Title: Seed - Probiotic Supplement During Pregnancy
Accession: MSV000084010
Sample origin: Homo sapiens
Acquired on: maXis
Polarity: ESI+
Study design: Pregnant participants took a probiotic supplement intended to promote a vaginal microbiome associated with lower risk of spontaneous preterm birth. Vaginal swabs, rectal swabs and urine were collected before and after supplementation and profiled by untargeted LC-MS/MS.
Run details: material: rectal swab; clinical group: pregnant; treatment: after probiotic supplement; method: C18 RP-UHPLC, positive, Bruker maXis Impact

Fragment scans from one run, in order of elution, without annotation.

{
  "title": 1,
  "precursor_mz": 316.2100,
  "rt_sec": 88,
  "peakList": [[149.0573,100],[216.1203,75],[105.0320,54],[159.0637,51],[176.0901,20],[316.2086,20],[144.0627,16],[115.0356,16],[217.1248,10],[85.0628,8]]
}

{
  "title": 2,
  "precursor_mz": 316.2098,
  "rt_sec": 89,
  "peakList": [[149.0573,100],[216.1208,97],[105.0309,54],[159.0623,53],[316.2110,32],[176.0899,22],[115.0372,13],[217.1251,11],[99.0411,10],[85.0637,7]]
}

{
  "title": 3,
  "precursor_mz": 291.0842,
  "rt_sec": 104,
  "peakList": [[139.0370,100],[123.0419,66],[147.0421,26],[161.0568,15],[165.0521,10],[143.0480,8],[119.0453,6],[140.0417,6],[207.0656,6],[148.0458,5]]
}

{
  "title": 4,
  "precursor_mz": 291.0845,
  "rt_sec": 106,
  "peakList": [[139.0367,100],[123.0418,69],[147.0412,25],[207.0629,15],[161.0574,14],[140.0398,13],[165.0519,12],[143.0461,7],[111.0406,6],[223.0914,6]]
}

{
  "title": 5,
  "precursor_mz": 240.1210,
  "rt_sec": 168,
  "peakList": [[126.0522,100],[240.1189,14],[111.0303,5]]
}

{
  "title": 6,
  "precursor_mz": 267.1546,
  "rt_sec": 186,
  "peakList": [[267.1534,100],[265.1378,25],[211.0027,21],[249.1427,17],[247.0240,13],[229.0126,10],[172.9879,8],[145.0969,7],[159.0320,6],[107.0821,6]]
}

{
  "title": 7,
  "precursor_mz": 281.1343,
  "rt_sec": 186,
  "peakList": [[281.1342,100],[265.1400,49],[195.0313,44],[213.0424,42],[231.0549,32],[279.1206,20],[263.1204,18],[157.0862,11],[111.0790,11],[121.0373,10]]
}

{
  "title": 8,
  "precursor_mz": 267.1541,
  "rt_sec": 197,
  "peakList": [[267.1540,100],[265.1373,28],[249.1093,6],[265.1010,5],[187.0715,3],[159.0780,3],[149.0209,3],[131.0822,3],[145.0639,2],[144.0555,2]]
}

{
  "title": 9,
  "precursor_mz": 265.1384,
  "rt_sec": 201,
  "peakList": [[265.1383,100],[159.0778,56],[144.0546,25],[187.0724,22],[170.0713,22],[204.0770,22],[131.0826,19],[105.0316,17],[249.1109,17],[161.0937,16]]
}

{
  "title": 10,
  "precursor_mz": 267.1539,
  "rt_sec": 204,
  "peakList": [[267.1536,100],[249.1430,12],[265.1391,3],[250.1483,2],[99.0404,1]]
}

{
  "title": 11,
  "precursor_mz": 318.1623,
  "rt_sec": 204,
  "peakList": [[149.0556,100],[105.0309,98],[150.0601,81],[181.0493,77],[137.0187,49],[270.2023,36],[98.9716,30],[265.1087,25],[111.0440,25]]
}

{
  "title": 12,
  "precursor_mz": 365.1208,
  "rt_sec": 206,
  "peakList": [[365.1200,100],[277.0641,6],[129.0494,4],[363.1794,4],[278.0679,2],[167.0737,1],[191.1047,1],[145.0612,1]]
}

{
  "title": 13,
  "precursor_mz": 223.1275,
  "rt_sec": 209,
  "peakList": [[223.1276,100],[160.9889,17],[178.9987,16],[105.0312,16],[105.0682,7],[197.0053,7],[109.0980,6],[215.0176,6],[151.0689,6],[142.0616,5]]
}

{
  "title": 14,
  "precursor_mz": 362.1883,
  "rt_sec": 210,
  "peakList": [[362.1884,100],[359.6845,17],[360.1755,11],[207.0548,6],[189.0413,6],[233.0649,6],[133.0831,6],[327.0806,5],[81.0314,5],[89.0575,5]]
}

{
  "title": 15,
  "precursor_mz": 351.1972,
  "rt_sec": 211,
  "peakList": [[349.1529,100],[89.0575,88],[349.1935,43],[335.1802,42],[133.0829,40],[177.1077,31],[168.0726,28],[124.9897,27],[144.0735,26],[98.9721,26]]
}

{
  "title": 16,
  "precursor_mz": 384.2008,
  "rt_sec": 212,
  "peakList": [[384.2007,100],[381.6926,6],[149.0571,3],[277.0980,2],[381.1898,2],[89.0574,2],[382.2203,2],[382.1906,2],[133.0827,2],[365.1898,1]]
}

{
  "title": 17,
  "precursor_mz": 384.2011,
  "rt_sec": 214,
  "peakList": [[384.2007,100],[89.0573,34],[133.0840,34],[382.1916,26],[365.1908,19],[149.0579,19],[211.0902,16],[267.1183,10],[124.0770,10],[261.0507,8]]
}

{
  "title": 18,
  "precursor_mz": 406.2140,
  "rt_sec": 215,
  "peakList": [[406.2135,100],[403.7049,3],[133.0813,2],[89.0570,2],[233.0672,2],[403.2066,2],[404.2043,1],[391.2068,1],[177.1083,1],[251.0776,1]]
}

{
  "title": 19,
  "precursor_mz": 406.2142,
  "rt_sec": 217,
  "peakList": [[406.2139,100],[403.7105,5],[189.0421,4],[133.0832,4],[89.0576,3],[349.1594,3],[404.2054,3],[277.0715,2],[207.0926,2],[391.2163,2]]
}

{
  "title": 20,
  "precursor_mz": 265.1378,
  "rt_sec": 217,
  "peakList": [[265.1375,100],[149.0936,18],[263.1214,17],[249.1410,13],[209.1161,11],[191.1030,11],[125.0563,9],[167.1033,8],[163.1077,8],[95.0451,7]]
}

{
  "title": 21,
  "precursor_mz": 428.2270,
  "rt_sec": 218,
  "peakList": [[428.2265,100],[425.7196,3],[425.2213,3],[426.2205,2],[133.0838,2],[189.0418,1],[89.0565,1],[233.0657,1],[277.0957,1],[151.0372,1]]
}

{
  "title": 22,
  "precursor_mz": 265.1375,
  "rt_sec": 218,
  "peakList": [[265.1368,100],[263.1232,3],[125.0547,3],[209.1136,2],[149.0927,2],[207.1317,2],[119.0821,2],[249.1402,2],[191.1068,2],[161.0960,1]]
}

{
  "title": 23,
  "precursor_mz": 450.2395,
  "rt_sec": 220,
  "peakList": [[450.2390,100],[447.2299,5],[447.7335,2],[233.0657,1],[89.0574,1],[133.0831,1],[177.1092,1],[277.0912,1],[448.2336,1]]
}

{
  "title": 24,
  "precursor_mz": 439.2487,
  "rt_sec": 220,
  "peakList": [[133.0830,100],[89.0565,81],[177.1086,64],[437.2437,25],[144.0738,20],[243.1181,7],[221.1341,7],[436.2183,7],[131.0681,6],[391.1889,6]]
}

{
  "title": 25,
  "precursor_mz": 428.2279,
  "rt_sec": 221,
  "peakList": [[133.0828,100],[89.0572,95],[232.0682,45],[428.2260,38],[225.1422,31],[177.1096,25],[102.0659,25],[425.2493,23],[73.0250,22],[124.0774,22]]
}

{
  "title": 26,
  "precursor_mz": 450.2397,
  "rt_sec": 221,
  "peakList": [[450.2393,100],[447.2304,5],[447.7337,3],[225.1416,2],[448.2356,2],[89.0559,2],[233.0658,2],[133.0827,1],[177.1096,1],[277.0918,1]]
}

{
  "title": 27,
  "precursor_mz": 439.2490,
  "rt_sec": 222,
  "peakList": [[133.0830,100],[437.2442,92],[89.0572,73],[177.1085,66],[231.0975,26],[225.1442,23],[144.0732,14],[435.2189,12],[198.0876,11],[134.0863,11]]
}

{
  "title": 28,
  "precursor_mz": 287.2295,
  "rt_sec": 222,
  "peakList": [[184.1663,100],[127.1082,27],[185.1702,13],[109.0989,6]]
}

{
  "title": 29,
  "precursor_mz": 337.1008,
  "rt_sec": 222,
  "peakList": [[335.1798,100],[337.1019,50],[321.2142,15],[319.1852,14],[335.1447,14],[225.1553,10],[105.0303,10],[239.1339,10],[277.1385,9],[147.1156,8]]
}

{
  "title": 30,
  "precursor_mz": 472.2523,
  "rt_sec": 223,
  "peakList": [[472.2519,100],[233.0715,3],[469.7438,3],[263.1207,3],[469.2446,2],[261.1054,2],[265.1374,2],[279.1348,2],[297.1456,1],[89.0563,1]]
}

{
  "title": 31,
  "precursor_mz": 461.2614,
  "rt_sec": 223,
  "peakList": [[133.0832,100],[233.0742,60],[89.0568,52],[177.1084,45],[144.0744,31],[249.1414,30],[221.1324,20],[234.0778,12],[267.0487,11],[261.1253,10]]
}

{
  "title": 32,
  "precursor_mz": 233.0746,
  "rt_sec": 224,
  "peakList": [[233.0746,100],[160.9872,27],[105.0301,26],[178.9989,24],[197.0092,10],[180.0007,10],[161.9909,9],[164.9791,9],[106.0349,8],[100.9883,7]]
}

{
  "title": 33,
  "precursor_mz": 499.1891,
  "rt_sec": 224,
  "peakList": [[233.0755,100],[267.0504,86],[249.0404,55],[151.0355,44],[178.9978,39],[149.0560,36],[285.0614,33],[160.9886,30],[291.1138,24],[268.0536,20]]
}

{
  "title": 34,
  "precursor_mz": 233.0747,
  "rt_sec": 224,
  "peakList": [[233.0738,100],[160.9861,60],[178.9982,43],[105.0313,38],[197.0073,26],[147.9801,23],[180.0008,15],[106.0344,13],[161.9899,12],[215.0189,11]]
}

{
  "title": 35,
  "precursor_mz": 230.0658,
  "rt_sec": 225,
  "peakList": [[160.9873,100],[105.0305,74],[178.9979,72],[197.0085,48],[149.0565,30],[215.0194,20],[147.9800,11],[145.0135,9],[165.9907,9],[100.9883,9]]
}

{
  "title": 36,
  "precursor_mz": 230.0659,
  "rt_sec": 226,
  "peakList": [[160.9871,100],[105.0305,81],[178.9978,77],[197.0082,43],[149.0565,28],[215.0189,21],[165.9906,14],[147.9801,13],[145.0135,12],[77.0367,8]]
}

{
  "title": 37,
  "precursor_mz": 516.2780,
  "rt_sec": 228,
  "peakList": [[516.2778,100],[307.1847,3],[233.0737,2],[513.2692,2],[305.1316,1],[513.7693,1],[307.1491,1],[303.1136,1],[177.1082,1],[309.1258,1]]
}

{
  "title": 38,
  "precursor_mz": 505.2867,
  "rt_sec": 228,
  "peakList": [[133.0820,100],[89.0570,74],[177.1093,53],[233.0722,44],[295.0463,31],[295.1468,27],[295.1829,27],[166.0868,27],[144.0742,23],[221.1342,22]]
}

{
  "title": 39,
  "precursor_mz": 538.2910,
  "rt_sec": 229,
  "peakList": [[538.2903,100],[535.2800,2],[535.7825,1],[89.0571,1],[133.0822,1],[177.1091,1],[233.0747,1]]
}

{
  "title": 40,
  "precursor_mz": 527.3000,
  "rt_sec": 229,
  "peakList": [[133.0824,100],[89.0568,77],[177.1080,56],[144.0724,32],[166.0867,21],[131.0806,16],[221.1337,14],[233.0741,13],[319.1493,12],[525.2899,12]]
}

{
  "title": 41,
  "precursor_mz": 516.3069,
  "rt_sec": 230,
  "peakList": [[305.1313,100],[133.0822,47],[89.0567,38],[307.1458,20],[102.0649,17],[306.1357,17],[124.0782,17],[303.1149,17],[307.1857,15],[193.1543,14]]
}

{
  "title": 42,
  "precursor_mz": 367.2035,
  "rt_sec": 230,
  "peakList": [[367.2047,100],[365.1881,81],[251.1198,80],[349.1961,24],[149.0561,20],[252.1246,17],[365.1460,15],[293.1302,13],[105.0309,13],[233.1106,10]]
}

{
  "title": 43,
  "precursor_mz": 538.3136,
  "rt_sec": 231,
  "peakList": [[133.0824,100],[89.0569,91],[177.1086,28],[102.0642,22],[124.0772,20],[535.2861,19],[87.0413,18],[337.0999,13],[105.0301,12],[80.0513,12]]
}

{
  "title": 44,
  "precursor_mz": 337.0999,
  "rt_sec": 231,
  "peakList": [[335.1776,100],[337.0983,8],[160.9871,5]]
}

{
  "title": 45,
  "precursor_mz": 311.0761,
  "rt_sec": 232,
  "peakList": [[156.0731,100],[156.0076,38],[108.0413,34],[311.0764,22],[92.0467,14],[245.0988,12],[218.0184,11],[154.0577,8],[157.0752,8],[173.0547,7]]
}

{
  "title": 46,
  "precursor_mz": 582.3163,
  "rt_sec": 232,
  "peakList": [[582.3165,100],[579.3087,2],[579.8120,1],[133.0823,1],[89.0576,1],[177.1079,1]]
}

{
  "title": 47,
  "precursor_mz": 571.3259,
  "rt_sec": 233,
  "peakList": [[133.0824,100],[89.0571,88],[177.1077,62],[144.0734,58],[216.1174,50],[333.0581,37],[365.1308,34],[166.0868,30],[277.0984,24],[184.0692,24]]
}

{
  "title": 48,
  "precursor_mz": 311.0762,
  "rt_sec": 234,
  "peakList": [[156.0730,100],[108.0413,40],[156.0074,32],[92.0466,20],[311.0756,14],[154.0574,11],[245.0985,10],[173.0547,9],[218.0183,8],[157.0758,6]]
}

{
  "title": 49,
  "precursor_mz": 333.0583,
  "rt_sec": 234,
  "peakList": [[160.9887,100],[333.0567,69],[331.1468,65],[197.0103,65],[277.1021,61],[178.9957,57],[155.0350,52],[173.0453,47],[149.0542,46],[221.0557,42]]
}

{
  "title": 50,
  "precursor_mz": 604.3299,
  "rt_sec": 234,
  "peakList": [[604.3292,100],[277.0995,2],[601.3175,2],[601.8253,1],[177.1070,1],[133.0824,1]]
}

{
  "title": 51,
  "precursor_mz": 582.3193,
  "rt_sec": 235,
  "peakList": [[582.3170,100],[133.0828,31],[89.0570,18],[102.0650,12],[277.0997,8],[124.0766,7],[80.0519,7],[87.0405,5],[155.0965,5],[177.1069,5]]
}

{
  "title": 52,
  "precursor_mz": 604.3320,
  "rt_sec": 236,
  "peakList": [[604.3292,100],[133.0829,16],[89.0573,10],[177.1078,7],[102.0643,5],[124.0762,4],[601.3201,2],[155.0960,2],[221.1346,2],[277.1038,1]]
}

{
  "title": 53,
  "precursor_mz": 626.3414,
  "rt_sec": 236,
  "peakList": [[626.3418,100],[623.0248,18],[624.0264,5],[541.0021,2],[623.3365,2],[623.8370,1],[622.0240,1],[133.0819,1]]
}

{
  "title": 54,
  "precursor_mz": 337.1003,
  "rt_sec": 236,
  "peakList": [[335.1775,100],[337.1000,43],[275.0543,20],[239.0331,17],[183.0092,9],[197.0052,9],[135.1060,8],[215.0150,8],[295.0406,8],[277.0902,8]]
}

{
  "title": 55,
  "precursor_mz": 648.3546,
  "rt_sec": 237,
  "peakList": [[648.3549,100],[645.3463,1],[133.0819,1],[645.8510,1],[337.0956,1],[177.1082,1],[89.0583,1],[144.0733,1]]
}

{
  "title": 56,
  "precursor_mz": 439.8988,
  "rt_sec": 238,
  "peakList": [[233.0721,100],[437.2437,68],[439.8953,60],[438.2361,35],[437.8923,33],[133.0822,21],[437.2838,19],[277.0934,18],[177.1089,10],[207.0550,9]]
}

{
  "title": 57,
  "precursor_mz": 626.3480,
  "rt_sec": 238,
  "peakList": [[623.0251,100],[626.3414,41],[624.0280,31],[541.0035,11],[133.0814,10],[89.0569,7],[177.1081,5]]
}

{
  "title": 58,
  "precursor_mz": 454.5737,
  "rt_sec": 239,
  "peakList": [[452.9034,100],[233.0719,83],[237.1026,50],[452.2627,39],[238.1061,26],[145.0135,23],[452.2300,21],[89.0555,20],[251.0757,20],[451.2567,18]]
}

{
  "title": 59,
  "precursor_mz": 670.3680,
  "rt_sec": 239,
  "peakList": [[670.3684,100],[667.3612,2],[667.8593,1],[133.0826,1],[144.0707,1],[177.1052,1],[371.1135,1],[391.2001,1],[668.3597,1]]
}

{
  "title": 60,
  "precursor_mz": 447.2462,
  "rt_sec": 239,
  "peakList": [[237.1051,100],[233.0733,19],[238.1087,13],[133.0819,5],[234.0779,5],[89.0566,5]]
}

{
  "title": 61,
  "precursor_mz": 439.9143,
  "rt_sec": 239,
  "peakList": [[437.2433,100],[233.0726,62],[438.2479,39],[243.0871,25],[225.0771,18],[133.0823,18],[89.0565,18],[160.9863,12],[231.0934,11],[177.1099,10]]
}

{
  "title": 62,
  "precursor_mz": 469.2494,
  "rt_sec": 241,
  "peakList": [[469.2487,100],[467.2505,69],[247.0849,11],[467.1729,10],[263.1246,9],[466.2463,9],[251.1231,9],[351.1750,9],[177.1089,9],[233.0705,9]]
}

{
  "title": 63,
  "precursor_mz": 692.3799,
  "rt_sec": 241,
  "peakList": [[692.3801,100],[133.0825,11],[89.0559,5],[365.1872,3],[177.1084,3],[351.2136,2],[102.0652,1],[165.0848,1],[131.0673,1],[689.3649,1]]
}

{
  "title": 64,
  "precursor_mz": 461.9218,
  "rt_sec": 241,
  "peakList": [[249.1415,100],[89.0570,57],[233.0754,51],[133.0827,40],[250.1434,29],[102.0650,22],[237.1053,20],[124.0765,16],[177.1057,15],[234.0767,14]]
}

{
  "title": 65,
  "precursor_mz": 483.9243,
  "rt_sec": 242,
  "peakList": [[483.9246,100],[482.2527,34],[481.9182,21],[89.0570,17],[481.2667,16],[133.0811,14],[277.0896,13],[233.0661,12],[481.2372,10],[177.1081,9]]
}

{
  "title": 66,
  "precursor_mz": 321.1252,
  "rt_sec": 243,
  "peakList": [[321.1248,100],[319.1443,61],[233.0730,49],[305.1642,46],[123.0384,41],[319.1096,39],[105.0305,34],[161.0913,29],[249.1393,23],[143.0768,23]]
}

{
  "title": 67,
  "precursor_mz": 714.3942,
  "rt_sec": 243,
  "peakList": [[714.3931,100],[133.0822,14],[177.1080,10],[89.0570,5],[389.1895,4],[102.0652,4],[351.2121,4],[369.2173,4],[349.1574,3],[711.3737,3]]
}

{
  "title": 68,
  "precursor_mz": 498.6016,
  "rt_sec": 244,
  "peakList": [[498.5976,100],[89.0562,49],[133.0821,45],[177.1085,26],[144.0731,26],[496.5904,25],[496.9258,16],[289.1352,14],[233.0718,13],[437.2315,11]]
}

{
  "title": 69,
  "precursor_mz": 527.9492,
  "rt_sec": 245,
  "peakList": [[527.9487,100],[525.9425,15],[526.2787,13],[303.1193,4],[177.1094,3],[525.2834,3],[133.0824,3],[319.1434,2],[277.0896,2],[233.0710,2]]
}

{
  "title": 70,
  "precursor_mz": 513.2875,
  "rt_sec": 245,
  "peakList": [[133.0825,100],[89.0573,96],[511.2697,55],[177.1068,50],[303.1135,44],[124.0771,41],[511.6065,32],[233.0722,32],[144.0727,26],[511.3166,23]]
}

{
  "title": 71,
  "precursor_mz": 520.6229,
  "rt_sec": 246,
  "peakList": [[133.0817,100],[177.1073,41],[89.0576,39],[144.0724,26],[102.0640,21],[166.0874,15],[309.1630,10],[87.0421,10],[517.9370,10],[146.0875,10]]
}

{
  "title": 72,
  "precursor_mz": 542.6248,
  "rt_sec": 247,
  "peakList": [[542.6256,100],[133.0821,23],[177.1075,17],[89.0570,15],[337.0985,14],[540.6181,12],[540.9540,12],[144.0726,11],[102.0637,7],[335.1746,7]]
}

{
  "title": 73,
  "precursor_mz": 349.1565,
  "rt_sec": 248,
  "peakList": [[349.1558,100],[347.1706,6],[333.1987,5],[261.1056,4],[207.0933,3],[233.0733,2],[249.1417,2],[235.0894,2],[291.1517,1],[249.1060,1]]
}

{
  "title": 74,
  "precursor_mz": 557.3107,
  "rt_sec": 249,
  "peakList": [[133.0811,100],[89.0570,70],[177.1080,51],[337.0974,47],[233.0706,43],[124.0760,39],[144.0724,38],[349.1888,30],[555.2864,30],[102.0656,30]]
}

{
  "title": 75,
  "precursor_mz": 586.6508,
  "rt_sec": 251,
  "peakList": [[586.6510,100],[133.0808,35],[89.0563,20],[177.1073,18],[144.0723,9],[102.0636,8],[584.6455,7],[87.0410,7],[146.0901,6],[166.0844,5]]
}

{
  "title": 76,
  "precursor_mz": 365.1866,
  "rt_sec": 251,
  "peakList": [[365.1888,100],[363.2075,64],[195.0942,38],[363.1720,26],[249.1396,19],[307.1815,12],[201.0886,11],[211.0590,10],[123.0773,9],[191.0976,9]]
}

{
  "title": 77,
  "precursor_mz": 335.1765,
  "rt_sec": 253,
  "peakList": [[335.1768,100],[333.1655,4],[105.0287,2],[107.0819,1],[320.1720,1],[319.1836,1],[99.0389,1],[149.0579,1],[277.0984,1],[160.9847,1]]
}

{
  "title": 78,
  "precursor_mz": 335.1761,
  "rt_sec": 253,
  "peakList": [[335.1764,100],[333.1593,3],[333.1943,1],[237.1039,1],[265.1351,1],[160.9847,1],[114.9669,1],[229.0746,1],[163.0703,1],[165.0469,1]]
}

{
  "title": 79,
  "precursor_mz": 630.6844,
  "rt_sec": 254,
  "peakList": [[133.0815,100],[335.1765,78],[144.0714,67],[177.1080,62],[421.1436,48],[215.1238,45],[89.0560,41],[221.1334,39],[337.0947,36],[319.1449,28]]
}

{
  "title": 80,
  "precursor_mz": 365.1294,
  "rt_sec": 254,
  "peakList": [[259.1263,100],[363.2086,44],[363.1694,26],[365.1288,21],[260.1293,14],[117.0671,14],[135.0407,12],[149.0540,11],[303.1562,11],[131.0452,9]]
}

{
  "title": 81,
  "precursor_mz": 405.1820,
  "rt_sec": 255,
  "peakList": [[405.1828,100],[403.1992,23],[335.1786,18],[333.1994,13],[389.1865,11],[403.2408,10],[227.1255,10],[165.0816,7],[403.1574,6],[251.1227,6]]
}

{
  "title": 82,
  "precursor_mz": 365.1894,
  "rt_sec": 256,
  "peakList": [[363.2088,100],[365.1868,51],[259.1281,46],[363.1717,34],[149.0561,22],[105.0312,18],[97.0619,14],[141.0856,11],[209.1157,11],[195.0937,8]]
}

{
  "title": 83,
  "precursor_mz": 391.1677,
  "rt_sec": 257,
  "peakList": [[391.1688,100],[389.1883,36],[125.0916,21],[171.0971,17],[245.1343,12],[83.0832,12],[227.1234,11],[111.0788,10],[277.1330,9],[97.0973,8]]
}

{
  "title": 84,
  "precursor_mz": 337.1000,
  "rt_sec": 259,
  "peakList": [[335.1772,100],[337.1001,9]]
}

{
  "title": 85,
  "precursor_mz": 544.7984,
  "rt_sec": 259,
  "peakList": [[337.0994,100],[133.0826,89],[89.0568,75],[177.1080,50],[335.1758,40],[124.0753,27],[233.0736,26],[87.0417,22],[338.1031,21],[543.2841,19]]
}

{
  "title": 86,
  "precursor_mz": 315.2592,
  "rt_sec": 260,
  "peakList": [[212.1962,100],[155.1393,15],[213.1995,12]]
}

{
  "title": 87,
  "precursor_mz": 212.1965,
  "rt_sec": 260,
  "peakList": [[105.0303,100],[212.1953,68],[149.0567,55],[100.0723,33],[106.0342,19],[95.0826,16],[81.0677,13],[168.1331,12],[155.1396,12],[135.1138,12]]
}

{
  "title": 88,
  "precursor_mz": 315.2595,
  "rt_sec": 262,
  "peakList": [[212.1972,100],[149.0565,55],[105.0297,25],[155.1394,14],[150.0591,9],[160.9859,9],[213.2021,7],[197.0064,6],[67.0536,5],[178.9940,4]]
}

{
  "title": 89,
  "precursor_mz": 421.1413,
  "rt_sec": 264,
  "peakList": [[421.1420,100],[419.2337,31],[125.0921,16],[419.1983,15],[157.0817,14],[171.0986,14],[227.1211,13],[213.1082,12],[305.0917,10],[245.1317,9]]
}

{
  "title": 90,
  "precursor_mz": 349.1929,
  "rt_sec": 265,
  "peakList": [[349.1924,100],[233.0750,18],[347.1755,13],[175.0687,11],[347.1423,11],[291.1150,7],[133.0584,6],[149.0580,6],[107.0816,5],[109.0629,5]]
}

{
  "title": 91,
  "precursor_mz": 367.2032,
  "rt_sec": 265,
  "peakList": [[367.2015,100],[365.2257,29],[365.1852,28],[105.0304,10],[160.9853,9],[365.1385,9],[178.9985,8],[307.1837,7],[163.0700,7],[219.0287,6]]
}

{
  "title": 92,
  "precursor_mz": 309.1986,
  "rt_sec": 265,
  "peakList": [[307.1823,100],[309.1962,45],[105.0299,10],[93.0676,6],[160.9853,5],[165.0186,5],[197.0073,5],[141.0891,4]]
}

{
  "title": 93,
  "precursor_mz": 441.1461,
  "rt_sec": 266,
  "peakList": [[261.1064,100],[441.1443,62],[105.0285,44],[438.2841,38],[163.0700,32],[160.9883,25],[107.0827,18],[275.1236,18],[295.0804,16],[189.0479,15]]
}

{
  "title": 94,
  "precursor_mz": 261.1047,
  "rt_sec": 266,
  "peakList": [[261.1042,100],[160.9872,13],[178.9968,12],[105.0296,8],[197.0063,8],[161.9916,4],[147.9804,3],[180.0025,3],[198.0119,3],[164.9802,2]]
}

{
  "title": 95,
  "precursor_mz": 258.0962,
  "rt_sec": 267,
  "peakList": [[160.9867,100],[178.9971,76],[105.0302,55],[197.0073,49],[215.0175,18],[163.0715,11],[147.9786,8],[175.0020,7],[180.0011,7],[115.0031,7]]
}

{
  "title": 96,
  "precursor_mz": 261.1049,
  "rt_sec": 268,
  "peakList": [[261.1044,100],[178.9977,12],[160.9867,10],[105.0295,9],[161.9903,8],[197.0067,8],[180.0009,4],[215.0190,4],[182.9889,3],[95.0829,3]]
}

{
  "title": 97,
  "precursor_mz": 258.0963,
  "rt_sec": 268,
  "peakList": [[160.9871,100],[178.9975,79],[105.0300,69],[197.0076,56],[215.0180,21],[163.0715,17],[147.9787,12],[175.0031,11],[180.0004,8],[115.0045,8]]
}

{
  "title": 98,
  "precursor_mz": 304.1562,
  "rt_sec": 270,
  "peakList": [[160.9873,100],[178.9963,53],[211.0594,50],[197.0084,49],[269.1011,46],[251.0913,39],[105.0303,31],[229.0709,26],[215.0184,26],[287.1122,24]]
}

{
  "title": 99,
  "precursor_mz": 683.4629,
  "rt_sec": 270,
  "peakList": [[353.2242,100],[354.2265,21],[443.1894,17],[447.1654,5]]
}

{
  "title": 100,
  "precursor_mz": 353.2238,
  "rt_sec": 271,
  "peakList": [[353.2235,100],[351.2039,31],[107.0833,7],[160.9860,7],[101.0567,6],[145.0959,5],[105.0292,5],[163.1088,4],[163.0678,4],[197.0063,4]]
}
